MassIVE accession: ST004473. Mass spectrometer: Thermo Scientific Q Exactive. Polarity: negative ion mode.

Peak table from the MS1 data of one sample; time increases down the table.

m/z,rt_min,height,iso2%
123.949,4.09,3.2e5,-
195.089,4.09,3.0e5,-
219.078,4.09,3.0e5,-
125.946,4.09,3.0e5,-
329.483,4.09,3.0e5,-
313.095,4.09,2.8e5,-
328.485,4.09,2.7e5,-
250.049,4.09,2.7e5,-
330.482,4.09,2.5e5,-
255.055,4.09,2.4e5,-
283.097,4.09,2.0e5,-
188.035,4.09,1.9e5,-
154.051,4.09,1.8e5,-
108.920,4.09,1.7e5,-
106.923,4.09,1.7e5,-
355.985,4.09,1.7e5,-
409.092,4.09,1.7e5,-
327.486,4.09,1.6e5,-
331.480,4.09,1.6e5,-
271.228,4.09,1.6e5,-
156.030,4.09,1.5e5,-
124.040,4.09,1.5e5,-
357.982,4.09,1.1e5,-
351.218,4.09,1.1e5,-
279.099,4.09,1.1e5,-
127.943,4.09,1.1e5,-
184.062,4.09,9.5e4,-
213.150,4.09,9.5e4,-
183.041,4.09,9.1e4,-
267.091,4.09,9.1e4,-
257.051,4.09,8.1e4,-
185.118,4.09,8.1e4,-
140.035,4.09,7.9e4,-
199.134,4.09,7.8e4,-
283.192,4.09,7.6e4,-
128.072,4.09,7.4e4,-
155.083,4.09,7.3e4,-
110.917,4.09,6.9e4,-
243.028,4.09,6.8e4,-
407.990,4.09,6.7e4,-
517.990,4.09,6.5e4,-
184.052,4.09,6.0e4,-
227.129,4.09,5.8e4,-
201.113,4.09,5.4e4,-
387.195,4.09,5.4e4,-
178.051,4.09,4.3e4,-
285.207,4.09,4.2e4,-
239.129,4.09,4.0e4,-
248.980,4.12,4.2e5,-
762.509,4.12,3.9e5,27
301.983,4.12,3.8e5,-
247.120,4.12,3.5e5,-
738.509,4.12,3.2e5,-
250.977,4.12,3.0e5,-
303.980,4.12,2.9e5,-
246.982,4.12,2.6e5,-
71.014,4.12,2.3e5,-
356.983,4.12,2.3e5,-
199.970,4.12,2.2e5,-
462.990,4.12,2.2e5,-
354.986,4.12,2.1e5,-
790.540,4.12,1.9e5,-
299.986,4.12,1.9e5,-
165.078,4.12,1.9e5,-
464.987,4.12,1.7e5,-
460.993,4.12,1.7e5,-
305.977,4.12,1.3e5,-
173.004,4.12,1.0e5,-
263.115,4.12,9.7e4,-
409.987,4.12,9.7e4,-
299.092,4.12,9.2e4,-
714.509,4.12,8.7e4,-
515.992,4.12,8.7e4,-
137.083,4.12,8.6e4,-
324.136,4.12,8.2e4,-
187.134,4.12,8.0e4,-
358.980,4.12,7.7e4,-
252.974,4.12,7.3e4,-
411.983,4.12,7.2e4,-
209.046,4.12,6.5e4,-
466.984,4.12,6.5e4,-
277.156,4.12,5.1e4,-
816.532,4.14,4.3e5,30
840.533,4.14,2.5e5,26
864.577,4.14,1.4e5,-
868.564,4.14,9.8e4,-
742.540,4.14,6.9e4,-
892.608,4.14,6.8e4,-
840.577,4.17,3.2e5,-
868.608,4.17,3.2e5,15
342.080,4.17,9.4e4,-
344.077,4.17,3.9e4,-
136.892,4.19,3.4e5,-
792.532,4.19,3.2e5,27
816.576,4.19,2.5e5,23
820.563,4.19,1.6e5,32
844.607,4.19,1.3e5,-
193.108,4.19,7.9e4,-
165.041,4.19,5.6e4,-
132.900,4.19,5.2e4,-
96.977,4.19,5.2e4,-
137.892,4.19,4.8e4,-
187.051,4.21,1.9e5,-
76.970,4.21,1.8e5,-
95.980,4.21,8.0e4,-
135.895,4.24,1.2e5,-
250.982,4.24,4.5e4,-
172.958,4.24,4.3e4,-
219.176,4.26,3.3e5,-
150.887,4.26,7.1e4,-
156.001,4.26,5.3e4,-
236.033,4.26,4.4e4,-
330.919,4.29,3.1e5,46
181.062,4.29,2.6e5,-
258.921,4.29,2.1e5,-
173.004,4.29,1.7e5,-
128.999,4.29,1.5e5,-
118.001,4.29,1.1e5,-
276.932,4.29,1.1e5,-
96.960,4.29,1.0e5,-
276.978,4.29,9.6e4,-
312.909,4.29,9.4e4,-
169.007,4.29,9.2e4,-
329.923,4.29,7.6e4,-
152.884,4.29,7.1e4,-
794.548,4.29,6.3e4,-
257.925,4.29,5.1e4,-
182.002,4.29,4.6e4,-
92.957,4.29,4.2e4,-
314.906,4.29,4.1e4,-
220.971,4.29,3.9e4,-
98.967,4.31,2.4e5,-
179.038,4.31,1.9e5,-
116.004,4.31,1.7e5,-
108.902,4.31,1.3e5,-
130.996,4.31,1.0e5,-
252.055,4.31,9.7e4,-
210.932,4.31,9.4e4,-
226.005,4.31,7.0e4,-
166.984,4.31,4.3e4,-
254.939,4.31,4.2e4,-
96.009,4.31,4.2e4,-
235.006,4.31,4.0e4,-
174.964,4.34,6.5e4,-
78.986,4.34,4.8e4,-
208.935,4.36,2.5e5,-
224.008,4.36,1.4e5,-
222.011,4.36,1.0e5,-
202.929,4.36,5.0e4,-
200.932,4.39,1.2e5,-
171.004,4.39,9.2e4,-
198.935,4.39,9.0e4,-
130.061,4.39,4.9e4,-
183.999,4.39,4.5e4,-
107.036,4.41,4.7e4,-
172.088,4.44,1.7e5,-
216.078,4.46,1.3e5,-
92.899,4.46,4.0e4,-
124.052,4.53,2.3e5,-
237.003,4.53,4.3e4,-
205.062,4.61,3.7e5,-
187.051,4.61,9.9e4,-
241.039,4.61,6.6e4,-
148.040,4.68,3.5e5,-
109.041,4.75,1.8e5,-
158.046,4.85,2.5e5,-
158.127,4.85,5.8e4,-
335.125,4.90,1.7e5,-
371.102,4.90,9.1e4,-
184.062,4.93,1.0e5,-
305.115,4.93,4.7e4,-
158.127,4.97,4.2e4,-
514.284,5.10,5.9e4,-
257.068,5.19,6.4e4,-
704.500,5.34,4.3e4,-
819.005,5.46,4.3e4,-
885.550,5.49,1.6e5,17
462.324,5.49,3.9e4,-
118.970,5.51,4.5e4,-
759.500,5.51,3.9e4,-
301.108,5.54,8.9e4,-
461.658,5.54,4.0e4,-
141.030,5.68,5.5e4,-
196.065,5.68,4.5e4,-
335.125,5.71,1.6e5,-
70.965,5.71,5.7e4,-
143.028,5.71,5.1e4,-
72.963,5.71,4.5e4,-
728.670,5.71,4.0e4,-
371.102,5.73,8.6e4,-
393.278,5.80,1.0e5,-
331.961,5.83,3.9e4,-
593.501,5.85,5.2e4,-
836.508,5.85,5.1e4,-
367.244,5.88,3.9e4,-
676.001,5.90,5.7e4,-
694.335,5.92,7.1e4,-
756.505,5.92,5.2e4,-
696.998,5.92,4.0e4,-
755.506,5.95,3.9e4,-
589.993,5.95,3.9e4,-
732.664,5.97,4.5e4,-
980.679,5.97,4.4e4,-
728.672,6.02,4.5e4,-
639.002,6.04,4.1e4,-
758.502,6.09,6.0e4,-
478.660,6.09,5.8e4,-
804.667,6.09,4.4e4,-
70.965,6.12,6.6e4,-
140.923,6.12,6.3e4,-
70.927,6.12,6.1e4,-
141.030,6.12,6.0e4,-
142.919,6.12,5.8e4,-
534.323,6.16,5.0e4,-
836.341,6.16,4.1e4,-
841.334,6.19,5.1e4,-
731.001,6.21,6.7e4,-
657.335,6.21,5.6e4,-
819.009,6.21,5.1e4,-
691.340,6.21,5.0e4,-
942.680,6.21,4.4e4,-
108.046,6.24,1.3e5,-
70.927,6.24,7.7e4,-
227.087,6.24,6.6e4,-
978.682,6.24,6.2e4,-
207.044,6.24,5.5e4,-
891.010,6.24,4.3e4,-
981.344,6.26,4.9e4,-
205.039,6.28,5.7e4,-
467.982,6.28,5.2e4,-
837.674,6.28,4.9e4,-
693.669,6.31,5.5e4,-
870.679,6.31,5.3e4,-
494.484,6.31,4.0e4,-
161.047,6.33,8.7e4,-
749.668,6.33,3.9e4,-
122.061,6.36,4.2e5,-
945.510,6.36,6.4e4,-
392.319,6.36,5.5e4,-
620.003,6.36,5.1e4,-
180.947,6.36,4.3e4,-
916.512,6.38,6.7e4,-
442.659,6.38,4.9e4,-
463.488,6.38,4.4e4,-
644.327,6.38,4.0e4,-
546.488,6.43,7.2e4,-
589.992,6.43,6.7e4,-
705.499,6.43,6.6e4,-
269.212,6.43,5.1e4,-
704.500,6.43,4.8e4,-
379.491,6.43,4.3e4,-
139.059,6.43,4.0e4,-
183.061,6.45,2.5e5,-
355.485,6.45,6.7e4,-
755.506,6.45,4.7e4,-
589.327,6.48,9.1e4,-
768.668,6.48,6.7e4,-
494.484,6.48,5.2e4,-
661.994,6.48,4.8e4,-
121.053,6.48,4.4e4,-
167.997,6.50,8.9e4,-
918.509,6.50,7.3e4,-
499.989,6.50,6.6e4,-
218.934,6.50,5.7e4,-
319.241,6.50,5.0e4,-
730.003,6.52,1.8e5,-
243.082,6.52,1.4e5,-
604.331,6.52,8.8e4,-
179.094,6.52,8.2e4,-
695.667,6.52,7.9e4,-
656.670,6.52,7.5e4,-
478.660,6.52,6.3e4,-
167.054,6.52,6.0e4,-
696.998,6.52,5.6e4,-
552.991,6.52,5.5e4,-
946.674,6.52,4.5e4,-
215.071,6.55,1.0e5,-
495.663,6.55,5.5e4,-
699.327,6.55,3.9e4,-
323.011,6.57,5.1e4,-
89.043,6.57,4.6e4,-
203.052,6.59,2.0e5,-
640.999,6.59,1.6e5,-
137.083,6.59,1.2e5,-
782.008,6.59,7.9e4,-
372.304,6.59,7.2e4,-
804.668,6.59,6.2e4,-
978.016,6.59,5.3e4,-
221.053,6.59,5.2e4,-
732.998,6.59,4.7e4,-
165.078,6.62,3.3e5,-
553.991,6.62,1.5e5,-
293.176,6.62,1.5e5,-
819.007,6.62,6.1e4,-
393.650,6.62,5.9e4,-
942.681,6.62,5.8e4,-
500.655,6.62,5.6e4,-
837.673,6.62,5.4e4,-
108.057,6.62,5.0e4,-
143.071,6.62,4.1e4,-
840.669,6.64,1.2e5,-
891.508,6.64,8.6e4,-
644.326,6.64,6.9e4,-
876.004,6.64,6.9e4,-
835.509,6.64,5.9e4,-
756.504,6.64,5.2e4,-
870.680,6.64,4.9e4,-
704.499,6.64,4.4e4,-
118.041,6.67,2.8e5,-
143.027,6.67,8.7e4,-
221.041,6.67,8.5e4,-
141.029,6.67,8.5e4,-
70.965,6.67,8.5e4,-
818.341,6.67,5.8e4,-
661.995,6.67,5.6e4,-
219.141,6.67,5.5e4,-
499.323,6.69,9.4e4,-
183.999,6.69,4.7e4,-
836.341,6.69,4.4e4,-
892.007,6.71,7.3e4,-
890.510,6.71,6.1e4,-
947.008,6.71,5.9e4,-
187.039,6.71,5.6e4,-
140.922,6.74,9.5e4,-
748.336,6.74,4.5e4,-
182.002,6.74,4.2e4,-
74.024,6.76,9.5e4,-
251.115,6.76,6.3e4,-
464.486,6.76,5.7e4,-
535.657,6.76,5.2e4,-
677.998,6.76,5.2e4,-
817.675,6.76,4.6e4,-
312.909,6.76,4.4e4,-
521.983,6.76,4.0e4,-
676.001,6.79,5.8e4,-
839.504,6.83,7.1e4,-
623.331,6.86,7.2e4,-
769.333,6.86,4.9e4,-
677.666,6.88,1.7e5,-
296.617,6.88,1.6e5,-
732.666,6.88,7.2e4,-
490.988,6.88,5.2e4,-
179.035,6.88,4.3e4,-
241.031,6.90,1.7e5,-
765.338,6.90,1.4e5,-
658.001,6.90,1.4e5,-
676.335,6.90,1.2e5,-
429.651,6.90,1.1e5,-
927.010,6.90,1.1e5,-
925.678,6.90,9.8e4,-
838.506,6.90,9.6e4,-
149.024,6.90,8.9e4,-
243.028,6.90,4.7e4,-
692.671,6.93,2.4e5,-
782.341,6.93,1.6e5,-
392.319,6.93,9.2e4,-
392.984,6.93,6.3e4,-
496.994,6.95,3.0e5,-
501.653,6.95,2.2e5,-
192.067,6.95,1.7e5,-
834.678,6.95,1.5e5,-
587.329,6.95,1.4e5,-
141.030,6.95,1.3e5,-
604.996,6.95,1.2e5,-
464.321,6.95,1.2e5,-
545.490,6.95,1.2e5,-
781.675,6.95,1.2e5,-
479.326,6.95,1.2e5,-
692.005,6.95,1.2e5,-
945.343,6.95,1.2e5,-
981.345,6.95,9.9e4,-
586.664,6.95,9.5e4,-
430.317,6.95,8.8e4,-
498.658,6.95,7.6e4,-
589.993,6.95,7.3e4,-
500.278,6.95,7.2e4,-
194.066,6.95,7.1e4,-
89.997,6.95,6.3e4,-
566.999,6.95,6.0e4,-
437.487,6.98,4.5e5,-
302.981,6.98,4.1e5,-
445.322,6.98,3.8e5,-
438.485,6.98,3.6e5,-
178.051,6.98,3.4e5,-
445.987,6.98,3.4e5,-
551.994,6.98,3.3e5,-
553.325,6.98,2.9e5,-
487.494,6.98,2.8e5,-
277.478,6.98,2.6e5,-
446.653,6.98,2.6e5,-
426.323,6.98,2.6e5,-
443.990,6.98,2.5e5,-
519.987,6.98,2.1e5,-
274.483,6.98,2.0e5,-
550.662,6.98,2.0e5,-
873.342,6.98,1.9e5,-
496.328,6.98,1.9e5,-
803.337,6.98,1.6e5,-
837.507,6.98,1.6e5,-
447.319,6.98,1.6e5,-
